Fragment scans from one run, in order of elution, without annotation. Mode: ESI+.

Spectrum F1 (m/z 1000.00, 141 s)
53.0026 Th / 10
53.0391 Th / 68
55.0547 Th / 12
56.0499 Th / 26
58.0655 Th / 22
68.0497 Th / 7
70.0654 Th / 100
72.0446 Th / 17
72.0810 Th / 18
72.9373 Th / 20
80.0496 Th / 19
81.0337 Th / 91
84.0445 Th / 16
84.0809 Th / 47
86.0601 Th / 8
86.0965 Th / 7
88.0758 Th / 56
90.9478 Th / 14
96.0444 Th / 11
98.0601 Th / 7
98.9842 Th / 13
99.0917 Th / 13
100.0757 Th / 10
108.0445 Th / 8
109.0286 Th / 54
109.0761 Th / 7
113.1075 Th / 48
113.9637 Th / 11
119.0354 Th / 48
120.0556 Th / 8
121.0761 Th / 11
125.0710 Th / 11
131.1180 Th / 31
131.9742 Th / 8
136.0620 Th / 52
137.0459 Th / 15

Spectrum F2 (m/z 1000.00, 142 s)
53.0026 Th / 12
53.0390 Th / 74
55.0546 Th / 13
56.0499 Th / 28
58.0655 Th / 23
68.0497 Th / 8
70.0654 Th / 100
72.0446 Th / 17
72.0810 Th / 19
72.9373 Th / 20
80.0496 Th / 20
81.0336 Th / 96
84.0445 Th / 19
84.0809 Th / 46
86.0601 Th / 9
88.0758 Th / 55
90.9478 Th / 16
92.0243 Th / 9
94.0400 Th / 9
96.0444 Th / 12
98.0601 Th / 10
98.9842 Th / 16
99.0917 Th / 15
100.0757 Th / 11
108.0444 Th / 9
109.0285 Th / 64
109.0760 Th / 10
113.1074 Th / 55
113.9637 Th / 15
119.0353 Th / 59
121.0760 Th / 15
125.0709 Th / 16
131.1179 Th / 37
131.9742 Th / 11
136.0619 Th / 58
137.0458 Th / 23

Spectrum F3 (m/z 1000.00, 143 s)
53.0026 Th / 8
53.0390 Th / 77
55.0546 Th / 10
56.0499 Th / 29
58.0655 Th / 27
68.0497 Th / 8
70.0654 Th / 100
72.0445 Th / 16
72.0810 Th / 20
72.9373 Th / 15
80.0495 Th / 22
81.0336 Th / 96
84.0445 Th / 11
84.0809 Th / 48
86.0601 Th / 9
88.0758 Th / 58
90.9477 Th / 9
96.0444 Th / 11
98.0601 Th / 10
98.9842 Th / 11
99.0917 Th / 12
100.0757 Th / 14
108.0445 Th / 10
108.0682 Th / 9
109.0286 Th / 69
109.0761 Th / 11
113.1074 Th / 68
113.9637 Th / 11
119.0353 Th / 45
120.0556 Th / 8
121.0760 Th / 17
125.0709 Th / 9
131.1179 Th / 40
131.9742 Th / 9
136.0620 Th / 52
137.0458 Th / 16

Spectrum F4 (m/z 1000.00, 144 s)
53.0026 Th / 9
53.0390 Th / 64
55.0546 Th / 10
56.0499 Th / 31
58.0655 Th / 33
66.0341 Th / 13
67.0419 Th / 5
68.0497 Th / 8
70.0654 Th / 80
72.0446 Th / 12
72.0810 Th / 25
72.9372 Th / 6
80.0496 Th / 24
81.0336 Th / 100
82.0652 Th / 10
84.0809 Th / 39
85.0760 Th / 7
86.0601 Th / 13
88.0758 Th / 54
94.0651 Th / 6
96.0445 Th / 11
98.9843 Th / 15
99.0917 Th / 8
100.0758 Th / 19
108.0445 Th / 6
108.0682 Th / 13
109.0286 Th / 73
109.0761 Th / 18
110.0601 Th / 15
111.0554 Th / 8
113.1074 Th / 83
119.0353 Th / 18
120.0556 Th / 9
121.0761 Th / 31
131.1180 Th / 31
136.0620 Th / 27

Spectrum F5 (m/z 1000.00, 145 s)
53.0026 Th / 7
53.0390 Th / 76
55.0546 Th / 9
56.0499 Th / 23
58.0655 Th / 20
70.0653 Th / 74
72.0445 Th / 12
72.0809 Th / 17
72.9372 Th / 12
80.0495 Th / 16
81.0336 Th / 100
82.0651 Th / 6
84.0444 Th / 8
84.0808 Th / 33
86.0600 Th / 7
88.0757 Th / 46
90.9477 Th / 9
96.0444 Th / 9
98.0600 Th / 7
98.9842 Th / 11
99.0917 Th / 10
100.0756 Th / 10
108.0444 Th / 7
108.0681 Th / 5
109.0285 Th / 66
109.0760 Th / 8
113.1073 Th / 52
113.9636 Th / 8
119.0352 Th / 30
120.0555 Th / 6
121.0760 Th / 14
125.0708 Th / 7
131.1179 Th / 33
131.9740 Th / 6
136.0618 Th / 34
137.0457 Th / 11

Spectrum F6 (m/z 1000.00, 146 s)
53.0026 Th / 10
53.0390 Th / 81
55.0546 Th / 12
56.0498 Th / 26
58.0655 Th / 22
68.0496 Th / 6
70.0653 Th / 97
72.0445 Th / 17
72.0809 Th / 17
72.9372 Th / 18
80.0495 Th / 17
81.0336 Th / 100
84.0444 Th / 14
84.0808 Th / 42
86.0600 Th / 7
88.0757 Th / 51
90.9477 Th / 14
92.0243 Th / 6
96.0443 Th / 8
98.0600 Th / 8
98.9842 Th / 12
99.0916 Th / 11
100.0756 Th / 10
108.0443 Th / 6
109.0285 Th / 69
109.0760 Th / 7
113.1073 Th / 51
113.9637 Th / 14
116.0705 Th / 7
119.0353 Th / 45
121.0759 Th / 11
125.0708 Th / 11
131.1178 Th / 35
131.9741 Th / 12
136.0618 Th / 47
137.0457 Th / 15

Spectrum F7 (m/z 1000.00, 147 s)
53.0026 Th / 8
53.0390 Th / 75
55.0546 Th / 9
56.0498 Th / 25
58.0655 Th / 22
68.0496 Th / 6
70.0653 Th / 92
72.0445 Th / 13
72.0809 Th / 17
72.9372 Th / 17
80.0495 Th / 15
81.0336 Th / 100
84.0444 Th / 11
84.0808 Th / 42
86.0600 Th / 7
88.0758 Th / 53
90.9477 Th / 9
94.0400 Th / 6
96.0444 Th / 9
98.0600 Th / 7
98.9841 Th / 12
99.0916 Th / 12
100.0757 Th / 11
108.0444 Th / 7
109.0285 Th / 68
109.0760 Th / 7
113.1073 Th / 57
113.9637 Th / 13
119.0352 Th / 36
121.0759 Th / 10
125.0708 Th / 9
131.1179 Th / 34
131.9741 Th / 9
136.0618 Th / 38
137.0457 Th / 14
181.0970 Th / 6

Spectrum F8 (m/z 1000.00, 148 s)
53.0026 Th / 10
53.0390 Th / 83
55.0546 Th / 10
56.0499 Th / 24
58.0655 Th / 21
70.0654 Th / 86
72.0446 Th / 13
72.0809 Th / 15
72.9373 Th / 18
80.0495 Th / 14
81.0336 Th / 100
84.0445 Th / 13
84.0809 Th / 40
86.0600 Th / 7
87.0041 Th / 5
88.0758 Th / 49
90.9477 Th / 13
92.0243 Th / 5
94.0400 Th / 6
96.0444 Th / 7
98.0601 Th / 6
98.9842 Th / 13
99.0917 Th / 12
100.0756 Th / 9
108.0444 Th / 6
109.0285 Th / 67
109.0760 Th / 6
113.1074 Th / 49
113.9637 Th / 12
119.0353 Th / 39
121.0760 Th / 10
125.0709 Th / 9
131.1179 Th / 30
131.9741 Th / 10
136.0619 Th / 40
137.0457 Th / 14

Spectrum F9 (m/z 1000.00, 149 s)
53.0026 Th / 9
53.0391 Th / 80
55.0547 Th / 8
56.0499 Th / 18
58.0655 Th / 17
68.0497 Th / 4
70.0654 Th / 67
72.0445 Th / 9
72.0810 Th / 12
72.9373 Th / 14
80.0495 Th / 10
81.0337 Th / 100
84.0444 Th / 8
84.0809 Th / 27
88.0758 Th / 34
90.9478 Th / 8
96.0444 Th / 6
98.0601 Th / 5
98.9842 Th / 11
99.0917 Th / 7
100.0757 Th / 6
109.0286 Th / 68
109.0761 Th / 6
113.1075 Th / 41
113.9637 Th / 10
119.0353 Th / 24
121.0760 Th / 9
125.0709 Th / 6
131.1179 Th / 23
131.9742 Th / 6
136.0619 Th / 27
137.0458 Th / 8

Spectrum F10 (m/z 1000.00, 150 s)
53.0027 Th / 5
53.0391 Th / 65
55.0547 Th / 7
56.0499 Th / 20
58.0656 Th / 19
66.0341 Th / 7
68.0497 Th / 6
70.0654 Th / 60
72.0446 Th / 8
72.0810 Th / 14
72.9373 Th / 6
80.0496 Th / 19
81.0337 Th / 100
82.0652 Th / 5
84.0445 Th / 4
84.0810 Th / 30
86.0601 Th / 7
88.0759 Th / 39
96.0445 Th / 7
98.0601 Th / 5
98.9843 Th / 10
99.0917 Th / 5
100.0758 Th / 10
108.0445 Th / 5
108.0683 Th / 8
109.0286 Th / 67
109.0761 Th / 11
110.0601 Th / 6
111.0553 Th / 5
113.1075 Th / 45
119.0354 Th / 14
120.0556 Th / 4
121.0762 Th / 19
131.1181 Th / 23
136.0620 Th / 17
137.0458 Th / 4

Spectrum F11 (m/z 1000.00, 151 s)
53.0026 Th / 12
53.0390 Th / 73
55.0546 Th / 11
56.0499 Th / 27
58.0655 Th / 24
68.0497 Th / 9
70.0654 Th / 100
72.0445 Th / 16
72.0809 Th / 20
72.9373 Th / 20
80.0496 Th / 23
81.0336 Th / 97
82.0651 Th / 6
84.0445 Th / 15
84.0809 Th / 44
86.0601 Th / 9
88.0758 Th / 57
90.9477 Th / 16
96.0444 Th / 12
98.0601 Th / 13
98.9842 Th / 15
99.0917 Th / 14
100.0757 Th / 11
108.0444 Th / 9
109.0285 Th / 66
109.0760 Th / 6
113.1074 Th / 56
113.9637 Th / 15
119.0353 Th / 40
121.0760 Th / 9
125.0709 Th / 11
126.0549 Th / 7
131.1179 Th / 37
131.9741 Th / 12
136.0619 Th / 43
137.0457 Th / 15

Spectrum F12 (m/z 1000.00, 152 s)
53.0026 Th / 10
53.0390 Th / 64
55.0546 Th / 11
56.0499 Th / 28
58.0655 Th / 25
68.0496 Th / 7
70.0654 Th / 100
72.0445 Th / 15
72.0809 Th / 19
72.9373 Th / 21
80.0496 Th / 19
81.0336 Th / 86
82.0652 Th / 7
84.0445 Th / 12
84.0809 Th / 51
86.0600 Th / 8
88.0758 Th / 54
90.9477 Th / 15
96.0444 Th / 10
98.0601 Th / 9
98.9842 Th / 18
99.0917 Th / 15
100.0757 Th / 10
108.0444 Th / 9
109.0285 Th / 56
109.0761 Th / 6
113.1074 Th / 64
113.9637 Th / 17
119.0353 Th / 42
121.0760 Th / 10
125.0709 Th / 9
126.0549 Th / 6
131.1179 Th / 34
131.9742 Th / 13
136.0619 Th / 48
137.0457 Th / 13

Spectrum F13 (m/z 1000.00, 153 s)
53.0026 Th / 10
53.0390 Th / 55
55.0546 Th / 10
56.0499 Th / 32
58.0655 Th / 30
68.0497 Th / 7
70.0654 Th / 100
72.0445 Th / 13
72.0810 Th / 25
72.9373 Th / 15
80.0496 Th / 21
81.0336 Th / 75
82.0651 Th / 7
84.0444 Th / 8
84.0683 Th / 7
84.0809 Th / 53
86.0601 Th / 7
88.0758 Th / 64
90.9478 Th / 10
96.0444 Th / 10
98.0601 Th / 11
98.9842 Th / 10
99.0917 Th / 14
100.0757 Th / 15
108.0444 Th / 7
109.0285 Th / 53
109.0760 Th / 9
113.1074 Th / 95
113.9637 Th / 14
119.0353 Th / 29
121.0760 Th / 14
125.0709 Th / 7
131.1180 Th / 42
131.9741 Th / 11
136.0619 Th / 38
137.0458 Th / 12

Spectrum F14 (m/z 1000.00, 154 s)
53.0026 Th / 10
53.0390 Th / 59
55.0546 Th / 11
56.0499 Th / 29
58.0655 Th / 27
68.0497 Th / 7
70.0654 Th / 100
72.0445 Th / 13
72.0809 Th / 22
72.9373 Th / 16
80.0495 Th / 22
81.0336 Th / 78
84.0444 Th / 9
84.0682 Th / 7
84.0809 Th / 46
86.0601 Th / 7
86.0964 Th / 6
88.0758 Th / 63
90.9477 Th / 12
96.0444 Th / 11
98.0601 Th / 12
98.9842 Th / 15
99.0917 Th / 12
100.0757 Th / 11
108.0444 Th / 8
109.0285 Th / 52
113.1074 Th / 75
113.9637 Th / 11
119.0353 Th / 32
121.0760 Th / 10
125.0709 Th / 8
126.0549 Th / 7
131.1180 Th / 42
131.9741 Th / 7
136.0618 Th / 34
137.0457 Th / 11

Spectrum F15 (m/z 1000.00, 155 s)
53.0026 Th / 11
53.0390 Th / 55
55.0546 Th / 8
56.0499 Th / 25
58.0655 Th / 24
68.0497 Th / 6
70.0654 Th / 100
72.0445 Th / 14
72.0809 Th / 18
72.9373 Th / 15
80.0495 Th / 22
81.0336 Th / 65
82.0651 Th / 6
84.0444 Th / 9
84.0809 Th / 44
86.0600 Th / 5
86.0964 Th / 5
88.0758 Th / 58
90.9477 Th / 10
96.0444 Th / 9
98.0601 Th / 12
98.9842 Th / 13
99.0917 Th / 10
100.0757 Th / 11
108.0444 Th / 8
109.0285 Th / 47
113.1074 Th / 59
113.9637 Th / 13
119.0353 Th / 31
121.0759 Th / 6
125.0709 Th / 8
126.0548 Th / 6
131.1180 Th / 39
131.9741 Th / 8
136.0619 Th / 33
137.0457 Th / 9

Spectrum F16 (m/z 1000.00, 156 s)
53.0026 Th / 11
53.0390 Th / 52
55.0546 Th / 11
56.0499 Th / 29
58.0655 Th / 27
67.0544 Th / 7
68.0497 Th / 8
70.0653 Th / 100
72.0445 Th / 17
72.0809 Th / 21
72.9373 Th / 18
80.0495 Th / 21
81.0336 Th / 68
82.0651 Th / 7
84.0444 Th / 14
84.0809 Th / 47
86.0601 Th / 9
88.0758 Th / 58
90.9477 Th / 15
96.0444 Th / 12
98.0601 Th / 11
98.9842 Th / 18
99.0917 Th / 15
100.0757 Th / 14
108.0444 Th / 8
109.0285 Th / 45
109.0760 Th / 7
113.1074 Th / 64
113.9637 Th / 14
119.0353 Th / 36
121.0760 Th / 9
125.0709 Th / 9
131.1179 Th / 41
131.9741 Th / 12
136.0619 Th / 48
137.0458 Th / 15

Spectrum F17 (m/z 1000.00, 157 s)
53.0027 Th / 9
53.0391 Th / 52
55.0547 Th / 9
56.0499 Th / 26
58.0656 Th / 24
68.0497 Th / 6
70.0654 Th / 100
72.0446 Th / 13
72.0810 Th / 15
72.9373 Th / 17
80.0496 Th / 20
81.0337 Th / 61
84.0445 Th / 10
84.0809 Th / 42
85.0761 Th / 5
86.0601 Th / 7
88.0759 Th / 54
90.9478 Th / 11
96.0445 Th / 9
98.0602 Th / 11
98.9843 Th / 12
99.0918 Th / 10
100.0758 Th / 9
108.0445 Th / 9
109.0286 Th / 36
110.0602 Th / 5
113.1075 Th / 55
113.9638 Th / 11
119.0354 Th / 31
121.0761 Th / 6
125.0710 Th / 10
126.0550 Th / 7
131.1180 Th / 39
131.9743 Th / 8
136.0620 Th / 35
137.0459 Th / 13

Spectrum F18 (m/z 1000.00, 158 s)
53.0026 Th / 9
53.0390 Th / 54
55.0546 Th / 11
56.0499 Th / 30
58.0655 Th / 30
68.0497 Th / 6
70.0654 Th / 100
72.0445 Th / 14
72.0809 Th / 23
72.9373 Th / 16
80.0495 Th / 20
81.0336 Th / 71
82.0651 Th / 7
84.0444 Th / 9
84.0809 Th / 54
85.0760 Th / 6
86.0600 Th / 8
88.0758 Th / 60
90.9477 Th / 13
96.0444 Th / 11
98.0600 Th / 7
98.9842 Th / 15
99.0917 Th / 13
100.0757 Th / 12
108.0444 Th / 7
109.0285 Th / 44
109.0760 Th / 7
113.1074 Th / 76
113.9637 Th / 11
119.0353 Th / 32
121.0760 Th / 12
125.0709 Th / 9
131.1180 Th / 34
131.9742 Th / 8
136.0619 Th / 38
137.0457 Th / 12

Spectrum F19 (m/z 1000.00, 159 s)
53.0026 Th / 11
53.0390 Th / 48
55.0546 Th / 10
56.0499 Th / 25
58.0655 Th / 23
68.0497 Th / 7
70.0654 Th / 100
72.0445 Th / 14
72.0809 Th / 17
72.9373 Th / 16
80.0495 Th / 19
81.0336 Th / 55
84.0444 Th / 12
84.0809 Th / 40
86.0601 Th / 7
86.0964 Th / 6
88.0758 Th / 52
90.9478 Th / 11
92.0243 Th / 6
96.0444 Th / 11
98.0601 Th / 13
98.9842 Th / 12
99.0917 Th / 12
100.0757 Th / 9
108.0444 Th / 9
109.0285 Th / 35
113.1074 Th / 50
113.9637 Th / 12
119.0353 Th / 39
121.0760 Th / 6
125.0709 Th / 10
126.0549 Th / 6
131.1179 Th / 36
131.9741 Th / 8
136.0619 Th / 39
137.0458 Th / 14

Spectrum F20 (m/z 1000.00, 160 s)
53.0026 Th / 11
53.0390 Th / 42
55.0546 Th / 11
56.0499 Th / 28
58.0655 Th / 25
68.0497 Th / 7
70.0654 Th / 100
72.0446 Th / 17
72.0810 Th / 20
72.9373 Th / 18
80.0496 Th / 18
81.0336 Th / 49
84.0445 Th / 15
84.0809 Th / 46
85.0761 Th / 7
86.0601 Th / 8
86.0965 Th / 9
88.0758 Th / 53
90.9478 Th / 15
96.0444 Th / 13
98.0601 Th / 11
98.9842 Th / 16
99.0917 Th / 14
100.0757 Th / 11
108.0444 Th / 9
109.0285 Th / 31
113.1074 Th / 54
113.9637 Th / 14
119.0353 Th / 48
121.0760 Th / 7
125.0710 Th / 13
131.1179 Th / 37
131.9742 Th / 11
136.0620 Th / 55
137.0459 Th / 18
181.0971 Th / 7

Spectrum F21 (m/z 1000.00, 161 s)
53.0026 Th / 10
53.0390 Th / 42
55.0546 Th / 9
56.0499 Th / 27
58.0655 Th / 27
68.0497 Th / 7
70.0654 Th / 100
72.0446 Th / 15
72.0810 Th / 20
72.9373 Th / 16
80.0495 Th / 21
81.0336 Th / 43
84.0445 Th / 11
84.0809 Th / 46
85.0761 Th / 7
86.0601 Th / 7
86.0964 Th / 5
88.0758 Th / 57
90.9477 Th / 11
92.0243 Th / 5
96.0444 Th / 10
98.0601 Th / 9
98.9842 Th / 12
99.0917 Th / 12
100.0757 Th / 10
108.0445 Th / 10
109.0285 Th / 27
113.1074 Th / 56
113.9638 Th / 11
119.0353 Th / 34
125.0709 Th / 9
126.0549 Th / 6
131.1180 Th / 37
131.9742 Th / 9
136.0620 Th / 45
137.0458 Th / 12

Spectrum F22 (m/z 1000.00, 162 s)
53.0026 Th / 7
53.0390 Th / 30
55.0546 Th / 9
56.0499 Th / 30
58.0655 Th / 30
68.0497 Th / 6
70.0653 Th / 100
72.0445 Th / 12
72.0809 Th / 22
72.9372 Th / 9
80.0495 Th / 21
81.0336 Th / 29
84.0444 Th / 6
84.0682 Th / 6
84.0808 Th / 43
85.0760 Th / 6
86.0600 Th / 8
86.0964 Th / 6
88.0757 Th / 66
90.9477 Th / 6
96.0444 Th / 9
98.0601 Th / 11
98.9842 Th / 7
99.0916 Th / 12
100.0756 Th / 14
108.0444 Th / 12
109.0284 Th / 20
110.0600 Th / 6
113.1073 Th / 78
113.9636 Th / 9
119.0352 Th / 24
121.0759 Th / 8
126.0549 Th / 7
131.1179 Th / 50
136.0618 Th / 37
137.0457 Th / 9

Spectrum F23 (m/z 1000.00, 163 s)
53.0026 Th / 7
53.0390 Th / 38
55.0546 Th / 9
56.0499 Th / 28
58.0655 Th / 25
68.0496 Th / 7
70.0653 Th / 100
72.0445 Th / 16
72.0809 Th / 18
72.9372 Th / 9
80.0495 Th / 25
81.0336 Th / 40
84.0444 Th / 10
84.0682 Th / 6
84.0808 Th / 40
86.0600 Th / 9
86.0964 Th / 8
88.0757 Th / 60
92.0243 Th / 7
94.0400 Th / 7
96.0444 Th / 10
98.0601 Th / 12
98.9842 Th / 10
99.0916 Th / 11
100.0757 Th / 12
108.0444 Th / 15
109.0284 Th / 24
113.1073 Th / 52
116.0706 Th / 7
119.0353 Th / 47
121.0759 Th / 8
125.0708 Th / 8
126.0549 Th / 10
131.1179 Th / 45
136.0619 Th / 54
137.0457 Th / 18

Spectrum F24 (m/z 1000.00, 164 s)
53.0026 Th / 10
53.0390 Th / 32
55.0546 Th / 12
56.0499 Th / 30
58.0655 Th / 25
70.0654 Th / 100
72.0446 Th / 18
72.0809 Th / 21
72.9373 Th / 17
80.0496 Th / 19
81.0336 Th / 33
82.0651 Th / 7
84.0445 Th / 17
84.0809 Th / 45
86.0601 Th / 8
88.0758 Th / 57
90.9477 Th / 8
92.0244 Th / 10
94.0400 Th / 9
96.0444 Th / 13
98.0601 Th / 10
98.9842 Th / 14
99.0917 Th / 16
100.0757 Th / 10
108.0444 Th / 10
109.0285 Th / 20
113.1074 Th / 55
113.9637 Th / 10
116.0706 Th / 7
119.0353 Th / 55
125.0709 Th / 11
131.1180 Th / 38
131.9742 Th / 8
136.0620 Th / 67
137.0458 Th / 22
181.0971 Th / 7

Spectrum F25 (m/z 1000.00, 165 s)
53.0026 Th / 7
53.0390 Th / 29
55.0546 Th / 9
56.0499 Th / 26
58.0655 Th / 22
68.0497 Th / 7
70.0654 Th / 100
72.0446 Th / 14
72.0809 Th / 18
72.9373 Th / 12
80.0495 Th / 14
81.0336 Th / 25
84.0444 Th / 7
84.0809 Th / 38
85.0761 Th / 7
86.0601 Th / 6
86.0965 Th / 5
88.0758 Th / 56
90.9478 Th / 7
92.0243 Th / 6
94.0400 Th / 5
96.0444 Th / 8
98.0601 Th / 7
98.9842 Th / 10
99.0917 Th / 12
100.0757 Th / 10
108.0444 Th / 7
109.0285 Th / 15
113.1074 Th / 53
113.9637 Th / 9
119.0353 Th / 40
125.0709 Th / 8
131.1179 Th / 36
131.9742 Th / 6
136.0619 Th / 47
137.0458 Th / 14

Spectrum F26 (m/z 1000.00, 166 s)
53.0026 Th / 12
53.0390 Th / 30
55.0546 Th / 13
56.0499 Th / 29
58.0655 Th / 27
68.0497 Th / 9
70.0654 Th / 100
72.0446 Th / 17
72.0809 Th / 21
72.9373 Th / 17
80.0495 Th / 18
81.0336 Th / 30
84.0445 Th / 15
84.0809 Th / 49
86.0600 Th / 8
86.0964 Th / 8
88.0758 Th / 58
90.9477 Th / 12
92.0243 Th / 9
94.0400 Th / 8
96.0444 Th / 13
98.0601 Th / 10
98.9842 Th / 14
99.0917 Th / 15
100.0757 Th / 11
108.0444 Th / 10
109.0285 Th / 20
113.1074 Th / 57
113.9637 Th / 13
119.0353 Th / 51
125.0709 Th / 13
131.1179 Th / 40
131.9742 Th / 8
136.0619 Th / 64
137.0458 Th / 20
181.0969 Th / 8

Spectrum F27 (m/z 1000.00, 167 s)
53.0026 Th / 15
53.0390 Th / 30
55.0546 Th / 10
56.0499 Th / 28
58.0655 Th / 25
68.0497 Th / 8
70.0654 Th / 100
72.0445 Th / 17
72.0810 Th / 19
72.9373 Th / 18
80.0495 Th / 17
82.0651 Th / 6
84.0445 Th / 16
84.0809 Th / 46
86.0600 Th / 8
88.0758 Th / 58
90.9477 Th / 16
92.0243 Th / 7
94.0400 Th / 7
96.0444 Th / 12
98.0601 Th / 9
98.9842 Th / 16
99.0917 Th / 17
100.0757 Th / 11
108.0444 Th / 7
109.0285 Th / 21
113.1074 Th / 51
113.9637 Th / 15
119.0353 Th / 51
125.0709 Th / 15
126.0549 Th / 6
131.1179 Th / 36
131.9741 Th / 11
136.0619 Th / 65
137.0458 Th / 20
181.0971 Th / 7

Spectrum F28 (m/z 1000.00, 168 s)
53.0026 Th / 13
53.0390 Th / 31
55.0546 Th / 11
56.0499 Th / 30
58.0655 Th / 28
68.0497 Th / 8
70.0653 Th / 100
72.0445 Th / 16
72.0809 Th / 21
72.9372 Th / 16
80.0495 Th / 19
81.0336 Th / 30
84.0445 Th / 13
84.0809 Th / 47
85.0760 Th / 7
86.0601 Th / 8
88.0758 Th / 61
90.9477 Th / 13
92.0243 Th / 8
94.0400 Th / 7
96.0444 Th / 13
98.0600 Th / 10
98.9842 Th / 16
99.0917 Th / 18
100.0757 Th / 13
108.0444 Th / 8
109.0285 Th / 22
113.1074 Th / 58
113.9637 Th / 13
119.0353 Th / 46
125.0709 Th / 11
131.1179 Th / 39
131.9741 Th / 10
136.0619 Th / 59
137.0458 Th / 18
181.0970 Th / 8

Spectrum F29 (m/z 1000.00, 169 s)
53.0027 Th / 14
53.0391 Th / 30
55.0547 Th / 11
56.0499 Th / 28
58.0656 Th / 25
68.0497 Th / 7
70.0654 Th / 100
72.0446 Th / 16
72.0810 Th / 20
72.9374 Th / 20
80.0496 Th / 16
81.0337 Th / 32
84.0445 Th / 14
84.0810 Th / 50
85.0761 Th / 6
86.0601 Th / 8
86.0965 Th / 7
88.0759 Th / 54
90.9478 Th / 16
92.0244 Th / 6
96.0445 Th / 11
98.0601 Th / 7
98.9843 Th / 14
99.0918 Th / 17
100.0758 Th / 10
108.0445 Th / 7
109.0286 Th / 18
113.1075 Th / 49
113.9638 Th / 15
119.0354 Th / 45
125.0710 Th / 11
131.1181 Th / 32
131.9743 Th / 10
136.0621 Th / 54
137.0459 Th / 15
181.0973 Th / 7

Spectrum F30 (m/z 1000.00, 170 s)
53.0026 Th / 13
53.0390 Th / 29
55.0546 Th / 12
56.0499 Th / 30
58.0655 Th / 26
68.0497 Th / 8
70.0653 Th / 100
72.0445 Th / 16
72.0809 Th / 21
72.9372 Th / 18
80.0495 Th / 19
81.0336 Th / 29
84.0444 Th / 15
84.0808 Th / 49
85.0760 Th / 7
86.0600 Th / 8
86.0964 Th / 8
88.0758 Th / 55
90.9477 Th / 16
94.0399 Th / 6
96.0444 Th / 13
98.0600 Th / 8
98.9841 Th / 17
99.0917 Th / 19
100.0757 Th / 12
108.0444 Th / 10
109.0284 Th / 21
113.1073 Th / 59
113.9637 Th / 17
119.0352 Th / 46
125.0709 Th / 14
131.1178 Th / 35
131.9741 Th / 11
136.0618 Th / 63
137.0457 Th / 18
181.0969 Th / 7

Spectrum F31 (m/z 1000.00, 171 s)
53.0026 Th / 9
53.0390 Th / 21
55.0546 Th / 10
56.0499 Th / 34
58.0655 Th / 34
68.0497 Th / 8
70.0654 Th / 100
72.0445 Th / 11
72.0810 Th / 25
72.9373 Th / 15
80.0495 Th / 16
81.0336 Th / 18
84.0444 Th / 7
84.0809 Th / 53
85.0760 Th / 7
86.0600 Th / 7
86.0964 Th / 7
88.0758 Th / 66
90.9477 Th / 9
96.0444 Th / 10
98.0601 Th / 9
98.9842 Th / 10
99.0917 Th / 17
100.0757 Th / 14
108.0444 Th / 9
109.0285 Th / 12
110.0601 Th / 7
113.1074 Th / 90
113.9637 Th / 14
119.0353 Th / 35
121.0760 Th / 7
125.0709 Th / 10
131.1180 Th / 41
131.9742 Th / 11
136.0619 Th / 50
137.0458 Th / 11

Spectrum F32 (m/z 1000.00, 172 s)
53.0026 Th / 10
53.0390 Th / 27
55.0546 Th / 10
56.0499 Th / 31
58.0655 Th / 28
68.0497 Th / 8
70.0654 Th / 100
72.0446 Th / 13
72.0810 Th / 22
72.9373 Th / 14
80.0496 Th / 18
81.0336 Th / 26
82.0651 Th / 6
84.0445 Th / 9
84.0809 Th / 48
86.0601 Th / 9
86.0965 Th / 6
88.0758 Th / 63
90.9478 Th / 10
96.0444 Th / 11
98.0601 Th / 8
98.9842 Th / 14
99.0917 Th / 15
100.0757 Th / 10
108.0444 Th / 5
109.0285 Th / 17
113.1075 Th / 65
113.9637 Th / 11
116.0706 Th / 6
119.0353 Th / 33
125.0709 Th / 8
131.1180 Th / 38
131.9742 Th / 7
136.0620 Th / 45
137.0458 Th / 10
181.0971 Th / 5

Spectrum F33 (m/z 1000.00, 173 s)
53.0026 Th / 11
53.0390 Th / 34
55.0546 Th / 13
56.0499 Th / 32
58.0655 Th / 31
68.0497 Th / 9
70.0653 Th / 100
72.0445 Th / 15
72.0809 Th / 25
72.9373 Th / 15
80.0495 Th / 22
81.0336 Th / 40
82.0651 Th / 8
84.0445 Th / 13
84.0809 Th / 56
86.0600 Th / 9
86.0964 Th / 9
88.0758 Th / 66
90.9477 Th / 11
96.0444 Th / 13
98.0601 Th / 9
98.9842 Th / 16
99.0917 Th / 17
100.0757 Th / 14
108.0444 Th / 7
109.0285 Th / 28
109.0760 Th / 8
113.1073 Th / 79
113.9637 Th / 12
119.0353 Th / 33
121.0759 Th / 10
125.0709 Th / 10
127.0389 Th / 8
131.1179 Th / 44
136.0619 Th / 49
137.0457 Th / 13

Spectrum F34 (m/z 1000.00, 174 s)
53.0026 Th / 15
53.0390 Th / 26
55.0546 Th / 12
56.0499 Th / 29
58.0655 Th / 24
68.0497 Th / 7
70.0654 Th / 100
72.0445 Th / 16
72.0809 Th / 19
72.9373 Th / 21
80.0495 Th / 17
81.0336 Th / 26
84.0445 Th / 14
84.0809 Th / 53
85.0760 Th / 7
86.0600 Th / 8
86.0964 Th / 6
87.0041 Th / 6
88.0758 Th / 54
90.9477 Th / 16
96.0444 Th / 11
98.0601 Th / 7
98.9842 Th / 17
99.0917 Th / 19
100.0757 Th / 9
108.0444 Th / 6
109.0284 Th / 18
113.1074 Th / 64
113.9637 Th / 18
119.0353 Th / 35
125.0709 Th / 10
131.1179 Th / 35
131.9742 Th / 13
136.0619 Th / 48
137.0457 Th / 13
181.0970 Th / 7

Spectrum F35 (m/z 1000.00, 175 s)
53.0026 Th / 12
53.0390 Th / 27
55.0546 Th / 11
56.0499 Th / 27
58.0655 Th / 25
68.0497 Th / 6
70.0654 Th / 100
72.0446 Th / 16
72.0810 Th / 21
72.9373 Th / 20
80.0496 Th / 17
81.0336 Th / 25
84.0445 Th / 13
84.0809 Th / 56
86.0601 Th / 8
87.0041 Th / 5
88.0758 Th / 61
90.9477 Th / 12
92.0244 Th / 6
96.0444 Th / 11
98.0601 Th / 7
98.9843 Th / 14
99.0917 Th / 16
100.0758 Th / 10
108.0445 Th / 7
109.0285 Th / 15
113.1075 Th / 60
113.9638 Th / 14
119.0354 Th / 34
125.0710 Th / 11
127.0390 Th / 6
131.1180 Th / 38
131.9742 Th / 10
136.0620 Th / 42
137.0458 Th / 11
181.0972 Th / 7

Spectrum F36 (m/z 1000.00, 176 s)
53.0026 Th / 14
53.0390 Th / 28
55.0546 Th / 10
56.0499 Th / 31
58.0655 Th / 29
68.0497 Th / 6
70.0654 Th / 100
72.0445 Th / 13
72.0809 Th / 23
72.9373 Th / 17
80.0495 Th / 18
81.0336 Th / 25
82.0651 Th / 5
84.0444 Th / 10
84.0809 Th / 53
86.0600 Th / 7
86.0964 Th / 5
87.0041 Th / 6
88.0758 Th / 61
90.9477 Th / 13
96.0444 Th / 10
98.0601 Th / 8
98.9842 Th / 14
99.0917 Th / 18
100.0757 Th / 12
108.0444 Th / 7
109.0285 Th / 17
113.1074 Th / 73
113.9637 Th / 15
119.0353 Th / 30
125.0708 Th / 9
131.1179 Th / 37
131.9741 Th / 9
136.0619 Th / 35
137.0458 Th / 9
181.0970 Th / 6

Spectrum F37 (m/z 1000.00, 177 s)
53.0026 Th / 17
53.0390 Th / 28
55.0546 Th / 12
56.0499 Th / 29
58.0655 Th / 27
68.0497 Th / 8
70.0653 Th / 100
72.0445 Th / 17
72.0809 Th / 21
72.9373 Th / 25
80.0495 Th / 18
84.0444 Th / 15
84.0808 Th / 50
85.0760 Th / 7
86.0601 Th / 9
86.0964 Th / 9
87.0041 Th / 8
88.0758 Th / 60
90.9477 Th / 18
96.0444 Th / 12
98.0600 Th / 9
98.9842 Th / 19
99.0917 Th / 20
100.0757 Th / 12
108.0444 Th / 8
109.0284 Th / 18
113.1073 Th / 63
113.9637 Th / 20
119.0352 Th / 36
125.0709 Th / 15
127.0389 Th / 8
131.1179 Th / 41
131.9742 Th / 16
136.0619 Th / 45
137.0457 Th / 12
181.0969 Th / 8

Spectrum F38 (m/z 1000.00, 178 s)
53.0026 Th / 15
53.0390 Th / 30
55.0546 Th / 13
56.0499 Th / 29
58.0655 Th / 28
68.0497 Th / 7
70.0654 Th / 100
72.0445 Th / 15
72.0810 Th / 21
72.9373 Th / 20
80.0495 Th / 22
81.0336 Th / 24
82.0652 Th / 6
84.0445 Th / 11
84.0809 Th / 51
86.0601 Th / 9
86.0964 Th / 8
88.0758 Th / 59
90.9478 Th / 15
96.0444 Th / 12
98.0600 Th / 9
98.9842 Th / 17
99.0917 Th / 19
100.0757 Th / 11
108.0444 Th / 10
109.0285 Th / 19
113.1074 Th / 62
113.9637 Th / 16
119.0353 Th / 31
125.0709 Th / 10
127.0389 Th / 7
131.1179 Th / 39
131.9741 Th / 12
136.0619 Th / 42
137.0458 Th / 12
181.0970 Th / 7

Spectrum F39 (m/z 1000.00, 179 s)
53.0026 Th / 16
53.0390 Th / 24
55.0546 Th / 10
56.0499 Th / 27
58.0655 Th / 29
68.0497 Th / 9
70.0654 Th / 100
72.0445 Th / 16
72.0809 Th / 23
72.9373 Th / 25
80.0495 Th / 20
81.0336 Th / 24
84.0445 Th / 13
84.0683 Th / 7
84.0809 Th / 58
86.0601 Th / 7
86.0964 Th / 7
87.0041 Th / 8
88.0758 Th / 64
90.9478 Th / 20
96.0444 Th / 13
98.0601 Th / 9
98.9842 Th / 15
99.0917 Th / 22
100.0757 Th / 13
109.0285 Th / 17
113.1074 Th / 71
113.9637 Th / 22
119.0353 Th / 32
125.0709 Th / 14
127.0389 Th / 11
131.1179 Th / 35
131.9742 Th / 16
136.0619 Th / 43
137.0457 Th / 11
181.0971 Th / 7

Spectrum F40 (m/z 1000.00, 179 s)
53.0026 Th / 7
53.0390 Th / 17
55.0546 Th / 8
56.0499 Th / 32
58.0655 Th / 34
68.0497 Th / 7
70.0654 Th / 100
72.0445 Th / 12
72.0810 Th / 28
72.9373 Th / 12
80.0495 Th / 18
81.0336 Th / 14
82.0652 Th / 6
84.0444 Th / 6
84.0683 Th / 7
84.0809 Th / 55
85.0760 Th / 6
86.0600 Th / 6
88.0758 Th / 69
90.9477 Th / 9
96.0444 Th / 10
98.0601 Th / 8
98.9842 Th / 9
99.0917 Th / 14
100.0757 Th / 15
108.0444 Th / 7
109.0284 Th / 10
113.1074 Th / 96
113.9637 Th / 11
119.0353 Th / 21
125.0709 Th / 6
127.0389 Th / 9
131.1180 Th / 42
131.9741 Th / 8
136.0619 Th / 30
137.0457 Th / 8

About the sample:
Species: Actinokineospora sp. EG49
Acquired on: Q Exactive
Strain: EG49
Method: Q Exactive
Title: Actinokineospora EG49 elicitation
Tags: Entire dataset
Accession: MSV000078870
